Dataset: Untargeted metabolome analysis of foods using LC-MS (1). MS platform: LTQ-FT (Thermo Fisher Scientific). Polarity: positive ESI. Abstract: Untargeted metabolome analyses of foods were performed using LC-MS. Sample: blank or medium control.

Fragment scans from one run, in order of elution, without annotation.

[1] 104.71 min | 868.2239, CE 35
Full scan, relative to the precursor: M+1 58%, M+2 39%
281.348:28 356.197:32 357.196:20 371.969:21 400.946:18 414.999:32 476.381:23 506.319:28 562.930:45 563.958:58 580.203:42 653.798:91 801.167:100 802.139:49

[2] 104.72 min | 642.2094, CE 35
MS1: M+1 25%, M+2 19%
222.995:6 267.118:20 297.052:10 350.059:6 355.147:62 370.991:100 417.336:7 429.060:24 445.258:23 456.690:8 508.071:5 575.306:8 592.671:23 624.730:21

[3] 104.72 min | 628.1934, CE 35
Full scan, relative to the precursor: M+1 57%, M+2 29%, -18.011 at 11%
223.107:28 259.235:22 267.210:18 355.266:64 371.049:64 425.310:23 511.191:16 553.443:16 578.285:35 592.859:19 596.411:39 609.469:67 610.471:53 611.308:100

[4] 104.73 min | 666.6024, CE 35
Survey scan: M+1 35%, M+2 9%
301.344:18 359.432:21 396.185:10 409.830:38 425.197:43 469.576:19 547.295:29 599.568:100 617.392:71 636.534:21 649.901:87

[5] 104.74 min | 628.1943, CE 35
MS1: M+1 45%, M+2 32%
280.969:15 355.098:62 370.905:100 375.236:30 519.342:14 578.055:46 578.987:19 579.673:17 592.658:49 593.324:27 597.217:19 609.467:28 610.289:53 611.299:59

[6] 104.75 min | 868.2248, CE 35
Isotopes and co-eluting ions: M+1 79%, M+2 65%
325.215:17 355.244:20 357.094:26 446.723:21 489.052:18 562.971:47 563.988:64 564.847:62 578.826:17 579.822:28 580.786:19 654.890:37 801.863:33 802.909:100

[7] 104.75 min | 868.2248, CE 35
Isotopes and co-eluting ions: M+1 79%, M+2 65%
356.222:44 401.211:26 415.158:46 475.190:28 490.123:26 505.860:47 563.029:100 564.081:90 579.106:35 579.941:59 654.035:31 785.843:27 800.825:96 801.889:98

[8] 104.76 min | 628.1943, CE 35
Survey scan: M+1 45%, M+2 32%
217.100:25 287.042:16 356.128:21 370.879:61 372.105:62 416.343:21 516.404:15 561.252:35 565.104:22 579.244:62 593.483:29 597.374:34 610.631:49 611.474:100

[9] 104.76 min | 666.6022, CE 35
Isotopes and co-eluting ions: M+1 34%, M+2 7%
261.141:11 450.411:14 467.418:18 581.207:10 585.677:11 600.113:13 604.497:10 621.806:13 626.572:11 632.236:11 636.149:14 637.029:34 646.725:15 649.649:100

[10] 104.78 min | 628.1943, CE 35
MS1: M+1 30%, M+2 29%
267.033:15 318.765:12 355.067:48 370.896:100 389.243:11 395.443:13 444.890:38 578.314:15 579.441:11 592.765:48 596.313:25 609.206:15 610.526:60 611.503:28

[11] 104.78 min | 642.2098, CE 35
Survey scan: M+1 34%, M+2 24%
207.204:6 222.970:14 251.132:6 267.103:13 281.090:6 355.128:48 371.082:100 429.100:11 445.055:30 592.709:13

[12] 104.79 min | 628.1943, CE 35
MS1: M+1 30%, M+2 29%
355.021:25 356.195:18 371.210:44 372.118:59 477.149:20 517.391:20 543.170:24 561.467:21 579.347:71 593.220:43 597.082:49 610.201:37 611.154:100 612.504:30

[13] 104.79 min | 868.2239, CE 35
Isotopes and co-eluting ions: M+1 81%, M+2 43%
355.097:19 357.081:13 417.183:13 563.075:42 563.997:56 564.964:60 579.030:24 580.055:32 581.159:19 638.780:16 654.012:17 654.930:35 801.900:83 802.764:100

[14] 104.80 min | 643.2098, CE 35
206.954:10 223.230:16 224.036:12 267.166:8 355.092:58 356.057:59 370.982:90 372.111:100 429.052:7 430.087:11 445.001:23 445.993:47 593.026:11 593.734:14

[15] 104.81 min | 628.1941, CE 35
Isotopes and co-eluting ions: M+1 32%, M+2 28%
355.311:14 356.243:14 444.825:14 445.967:21 478.905:7 493.310:7 565.497:10 579.580:16 593.043:11 593.893:9 597.098:32 610.393:20 611.295:100 612.389:13

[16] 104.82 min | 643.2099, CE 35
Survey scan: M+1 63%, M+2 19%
207.058:9 223.034:18 267.169:11 282.151:10 355.252:50 356.219:47 371.004:56 372.092:100 429.101:14 430.149:20 444.927:19 446.070:45 593.661:13 625.396:11

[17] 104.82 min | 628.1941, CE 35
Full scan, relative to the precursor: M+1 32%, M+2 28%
267.200:28 356.256:20 357.161:82 371.227:92 373.114:87 429.690:24 445.957:21 446.802:22 562.659:33 580.680:41 594.800:63 598.084:20 611.790:52 612.702:100

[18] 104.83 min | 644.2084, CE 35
207.047:10 223.050:23 283.188:11 355.021:39 356.056:36 357.130:64 370.990:74 372.018:78 373.080:100 431.045:15 445.020:19 445.943:26 446.948:56 594.725:22

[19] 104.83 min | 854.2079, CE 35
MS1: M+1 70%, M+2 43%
370.943:36 463.376:56 507.491:87 527.531:42 551.351:37 562.966:55 578.898:39 601.404:35 742.139:42 787.089:49 788.514:37 800.898:100 804.223:41 835.892:94

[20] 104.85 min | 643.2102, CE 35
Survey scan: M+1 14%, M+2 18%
223.015:16 267.181:16 282.121:9 297.039:9 355.105:61 356.133:65 370.969:95 372.040:100 429.062:9 429.954:20 445.073:30 446.114:50 593.747:28 625.333:9

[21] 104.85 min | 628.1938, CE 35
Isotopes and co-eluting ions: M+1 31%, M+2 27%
327.050:19 357.015:23 371.151:41 372.397:43 373.051:100 444.995:22 447.180:54 459.702:20 561.884:22 594.090:37 594.997:26 611.569:81 612.359:58 613.223:18

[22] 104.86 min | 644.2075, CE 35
223.083:21 225.072:14 267.070:15 355.064:50 356.095:39 357.164:73 371.030:79 372.045:83 373.040:100 430.848:26 444.974:18 445.915:28 447.085:69 594.784:13

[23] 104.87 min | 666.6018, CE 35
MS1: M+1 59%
429.341:25 539.422:19 553.225:10 575.201:20 579.336:13 581.264:23 589.587:14 599.361:39 611.727:33 617.568:32 622.402:14 635.348:36 648.970:100 649.625:11

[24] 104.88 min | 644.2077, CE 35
222.977:23 267.025:16 355.127:60 356.118:54 357.048:71 371.016:100 372.035:87 373.043:100 431.064:21 444.968:38 445.990:42 447.028:58 593.791:16 594.640:20

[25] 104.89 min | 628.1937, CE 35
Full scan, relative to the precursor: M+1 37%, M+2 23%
207.241:38 225.145:16 267.030:28 355.194:18 357.264:19 371.070:72 371.947:53 372.997:90 447.089:31 580.658:16 594.785:59 598.567:29 611.409:26 612.424:100

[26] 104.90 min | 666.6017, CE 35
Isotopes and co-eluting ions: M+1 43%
399.089:15 413.453:13 463.102:23 500.513:13 504.387:14 599.069:22 601.270:18 616.911:26 617.558:51 619.916:16 630.726:24 635.407:86 648.448:100 649.269:18

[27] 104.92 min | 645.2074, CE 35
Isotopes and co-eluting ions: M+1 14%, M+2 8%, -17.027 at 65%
223.019:42 356.154:38 357.102:60 357.993:60 371.125:29 372.115:85 373.061:68 373.876:100 429.876:21 430.895:24 431.985:26 446.930:44 448.041:69 595.740:28

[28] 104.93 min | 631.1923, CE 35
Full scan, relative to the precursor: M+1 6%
226.183:19 372.199:15 373.306:37 445.982:18 448.038:17 545.397:15 556.462:13 563.334:14 571.276:13 581.331:29 595.719:35 599.341:35 612.309:23 613.436:100

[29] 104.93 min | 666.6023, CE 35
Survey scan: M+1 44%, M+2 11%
341.262:16 421.303:12 443.255:18 560.660:22 599.139:44 613.254:13 617.283:100 620.403:30 621.623:44 631.362:17 635.504:36 648.689:76 649.592:36 651.457:13

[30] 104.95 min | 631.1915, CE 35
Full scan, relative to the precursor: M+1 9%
327.225:100 328.654:22 349.681:37 357.289:76 487.207:37 523.319:21 542.493:77 563.451:60 579.696:27 581.334:73 595.353:72 599.273:51 612.545:59 613.460:54

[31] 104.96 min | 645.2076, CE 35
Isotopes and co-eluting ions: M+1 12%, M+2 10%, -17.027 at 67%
222.986:25 224.920:26 355.015:35 356.187:60 357.099:74 358.164:91 370.925:58 372.007:81 373.087:100 374.021:85 432.066:34 446.437:34 447.144:49 448.049:58

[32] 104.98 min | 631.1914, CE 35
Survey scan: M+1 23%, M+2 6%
194.979:32 327.303:18 373.191:19 374.068:39 390.290:32 447.977:35 530.259:21 581.251:25 593.080:21 595.701:84 596.438:21 599.186:47 612.608:55 613.568:100

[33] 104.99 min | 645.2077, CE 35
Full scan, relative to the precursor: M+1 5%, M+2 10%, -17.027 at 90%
225.075:18 354.943:21 356.168:42 357.102:71 358.156:58 371.174:44 372.022:67 372.989:100 374.105:96 432.044:28 446.072:20 446.948:39 447.993:54 595.360:34

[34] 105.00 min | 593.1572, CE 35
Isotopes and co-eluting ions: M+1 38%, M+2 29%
240.843:9 266.943:9 355.197:100 371.012:11 427.335:8 431.008:8 532.032:10 543.187:22 546.906:27 557.396:27 561.477:26 574.697:22 575.671:45 576.378:18

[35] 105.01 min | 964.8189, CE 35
739.211:58 817.010:100

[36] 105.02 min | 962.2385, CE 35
322.803:100

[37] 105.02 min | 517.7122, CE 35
361.060:25 489.300:74 499.118:100

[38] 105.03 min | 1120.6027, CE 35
1007.340:100

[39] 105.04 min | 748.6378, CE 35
290.972:19 678.160:16 700.576:33 720.635:37 729.647:65 730.754:100 742.034:39

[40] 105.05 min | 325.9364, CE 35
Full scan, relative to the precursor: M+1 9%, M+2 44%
268.269:10 269.198:41 270.106:10 279.819:7 284.794:100 303.204:5 305.361:14

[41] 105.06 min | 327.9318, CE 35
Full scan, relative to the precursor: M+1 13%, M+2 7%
111.041:5 203.950:7 249.256:17 286.802:100 303.695:12 306.946:10 308.933:10 310.293:18

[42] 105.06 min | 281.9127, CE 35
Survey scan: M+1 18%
240.847:100 247.204:5 265.302:6

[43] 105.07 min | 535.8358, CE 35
377.838:24 387.957:31 424.085:63 472.421:54 478.531:28 489.186:61 489.985:22 494.378:72 494.986:60 496.118:33 503.466:24 513.310:45 517.462:100 526.527:50

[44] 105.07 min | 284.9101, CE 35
243.840:100

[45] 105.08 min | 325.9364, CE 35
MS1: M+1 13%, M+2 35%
227.062:6 268.191:28 269.271:100 284.753:36 302.707:6 305.100:11 313.754:5

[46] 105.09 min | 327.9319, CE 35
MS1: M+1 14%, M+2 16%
233.094:5 239.975:7 242.850:18 249.087:4 265.936:5 283.902:6 285.111:5 286.719:100 299.856:7 307.003:5 309.222:39 310.016:17 311.195:10 321.807:7

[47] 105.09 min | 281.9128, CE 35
240.870:100 247.260:13 261.241:4 265.323:18

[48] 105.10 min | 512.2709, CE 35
325.268:11 346.379:12 413.927:16 453.278:14 466.233:13 468.673:29 470.825:100 475.667:14 484.707:23 488.763:29 491.274:49 492.287:11 493.560:47 502.103:14

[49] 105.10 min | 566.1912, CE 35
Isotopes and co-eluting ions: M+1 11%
272.995:37 290.722:9 312.682:7 466.125:18 484.150:31 501.608:7 524.780:100 538.226:4 542.565:14 545.010:5

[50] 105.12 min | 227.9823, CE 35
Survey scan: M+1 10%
186.850:100 207.339:9

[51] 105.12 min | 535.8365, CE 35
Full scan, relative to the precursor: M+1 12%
311.884:5 377.984:5 423.843:31 494.040:15 494.730:100 503.438:8 505.940:17 508.950:12 512.324:20 514.997:23 518.945:6 522.113:22 524.233:9 526.375:7

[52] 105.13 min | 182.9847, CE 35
141.846:100

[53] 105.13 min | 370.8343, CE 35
329.754:100 347.697:25

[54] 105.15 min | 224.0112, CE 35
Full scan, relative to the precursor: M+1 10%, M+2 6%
182.944:100

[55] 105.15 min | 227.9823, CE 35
186.900:100 216.198:4

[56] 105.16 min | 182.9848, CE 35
141.837:100

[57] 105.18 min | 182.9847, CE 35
141.843:100

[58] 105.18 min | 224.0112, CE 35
182.872:100 200.784:7

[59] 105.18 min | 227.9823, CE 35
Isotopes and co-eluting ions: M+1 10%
186.852:100 207.196:20

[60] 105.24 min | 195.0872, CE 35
138.009:100 153.908:8
